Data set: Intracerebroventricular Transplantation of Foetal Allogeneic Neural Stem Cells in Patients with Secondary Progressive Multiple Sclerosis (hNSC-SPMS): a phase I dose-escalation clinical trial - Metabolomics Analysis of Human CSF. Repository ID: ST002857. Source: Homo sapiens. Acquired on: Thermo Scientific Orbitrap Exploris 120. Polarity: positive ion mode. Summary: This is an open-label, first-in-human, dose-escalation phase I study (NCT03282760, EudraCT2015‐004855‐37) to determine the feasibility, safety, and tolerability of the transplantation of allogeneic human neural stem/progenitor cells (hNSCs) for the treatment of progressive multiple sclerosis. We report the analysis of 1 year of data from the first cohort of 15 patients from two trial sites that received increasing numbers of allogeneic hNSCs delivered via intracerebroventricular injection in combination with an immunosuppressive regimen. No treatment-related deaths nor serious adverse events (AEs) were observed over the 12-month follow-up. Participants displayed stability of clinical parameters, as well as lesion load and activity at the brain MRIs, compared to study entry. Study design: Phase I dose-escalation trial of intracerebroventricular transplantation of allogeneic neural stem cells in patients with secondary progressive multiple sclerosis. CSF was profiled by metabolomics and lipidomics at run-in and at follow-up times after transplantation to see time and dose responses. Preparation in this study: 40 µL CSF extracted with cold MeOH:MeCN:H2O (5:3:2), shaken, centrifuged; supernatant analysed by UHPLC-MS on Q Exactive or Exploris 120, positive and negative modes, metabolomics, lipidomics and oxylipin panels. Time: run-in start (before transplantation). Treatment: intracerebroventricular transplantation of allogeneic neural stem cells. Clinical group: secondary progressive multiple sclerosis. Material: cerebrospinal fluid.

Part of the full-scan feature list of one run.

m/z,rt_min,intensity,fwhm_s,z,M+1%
240.196,2.16,1.9e5,1,-,-
359.241,2.16,8.0e4,2,-,-
561.129,2.16,6.2e4,3,-,-
243.196,2.16,6.1e4,3,-,-
229.141,2.16,5.2e4,1,-,-
109.023,2.16,4.0e5,8,-,-
165.139,2.16,1.9e5,1,-,-
111.522,2.16,9.2e4,3,-,-
98.014,2.16,6.8e4,6,-,-
594.158,2.16,5.4e4,4,-,-
350.342,2.16,5.2e4,3,-,-
329.005,2.17,8.2e5,1,-,-
111.117,2.17,7.4e5,1,-,-
173.165,2.17,7.1e5,1,-,-
299.183,2.17,5.9e5,1,1,16
311.185,2.17,3.6e5,1,-,-
784.078,2.17,3.6e5,4,1,41
783.070,2.17,2.8e5,3,-,-
171.138,2.17,2.5e5,1,-,-
793.559,2.17,2.1e5,3,2,101
294.227,2.17,1.3e5,1,-,-
704.194,2.17,1.2e5,3,1,48
277.201,2.17,1.1e5,2,-,-
780.191,2.17,8.7e4,5,-,-
163.991,2.17,8.0e4,8,-,-
820.077,2.17,7.0e4,7,-,-
359.029,2.17,6.8e4,2,-,-
794.568,2.17,4.0e5,10,2,91
242.211,2.17,4.0e5,1,-,-
769.561,2.17,3.2e5,7,2,90
782.061,2.17,3.0e5,4,-,-
771.070,2.17,2.9e5,4,2,70
781.053,2.17,2.9e5,3,-,-
808.077,2.17,2.1e5,3,1,76
797.085,2.17,1.8e5,3,2,117
315.214,2.17,1.3e5,2,-,-
782.189,2.17,1.2e5,4,-,-
821.084,2.17,8.9e4,8,-,-
255.157,2.17,8.7e4,2,-,-
785.147,2.17,7.8e4,2,1,64
408.759,2.17,5.8e4,4,-,-
83.060,2.18,7.7e5,1,-,-
124.087,2.18,5.2e5,2,-,-
209.154,2.18,4.4e5,1,-,-
264.193,2.18,1.2e5,1,-,-
398.341,2.18,1.0e5,4,-,-
253.180,2.18,8.9e4,2,-,-
484.116,2.18,8.8e4,1,-,-
241.180,2.18,7.4e4,5,-,-
669.156,2.18,6.1e4,4,-,-
194.154,2.18,6.1e4,1,-,-
199.169,2.18,5.4e4,6,-,-
276.193,2.18,7.7e5,1,-,-
235.130,2.18,2.3e5,1,-,-
237.185,2.18,1.1e5,1,-,-
397.201,2.19,6.7e5,1,-,-
119.085,2.19,6.3e5,1,-,-
453.168,2.19,5.7e5,1,-,-
295.118,2.19,5.4e5,1,-,-
488.301,2.19,5.0e5,1,-,-
505.181,2.19,3.6e5,1,-,-
310.238,2.19,1.1e5,4,-,-
292.227,2.19,1.1e5,4,-,-
135.079,2.19,7.1e4,1,-,-
213.148,2.19,6.7e4,2,-,-
602.666,2.19,5.5e4,4,-,-
235.069,2.19,8.3e5,1,2,20
356.069,2.19,6.4e5,1,1,8
119.084,2.19,5.5e5,1,-,-
276.096,2.19,4.0e5,1,-,-
357.067,2.19,3.9e5,1,1,23
299.149,2.19,3.8e5,1,-,-
266.139,2.19,2.5e5,1,-,-
494.254,2.19,2.2e5,1,-,-
391.091,2.19,2.2e5,1,-,-
184.170,2.19,1.9e5,1,-,-
613.850,2.19,1.9e5,1,2,62
408.118,2.19,1.8e5,1,-,-
515.136,2.19,1.5e5,1,-,-
223.009,2.19,1.4e5,1,-,-
151.112,2.19,1.4e5,1,-,-
445.011,2.19,1.2e5,1,-,-
299.062,2.19,1.1e5,1,-,-
67.042,2.19,6.3e4,5,-,-
295.190,2.20,6.9e5,1,-,-
249.206,2.20,6.3e5,1,-,-
103.955,2.20,4.7e5,2,-,-
177.055,2.20,4.3e5,1,-,-
149.023,2.20,2.9e5,1,-,-
223.096,2.20,2.3e5,1,-,-
243.522,2.20,2.0e5,1,-,-
211.169,2.20,2.0e5,1,-,-
90.008,2.20,1.0e5,3,-,-
357.803,2.20,9.6e4,5,-,-
277.177,2.20,2.6e5,1,-,-
255.196,2.20,1.8e5,1,-,-
617.675,2.20,5.9e4,2,-,-
604.652,2.20,5.2e4,1,-,-
116.053,2.21,7.8e5,1,-,-
185.136,2.21,4.9e5,1,-,-
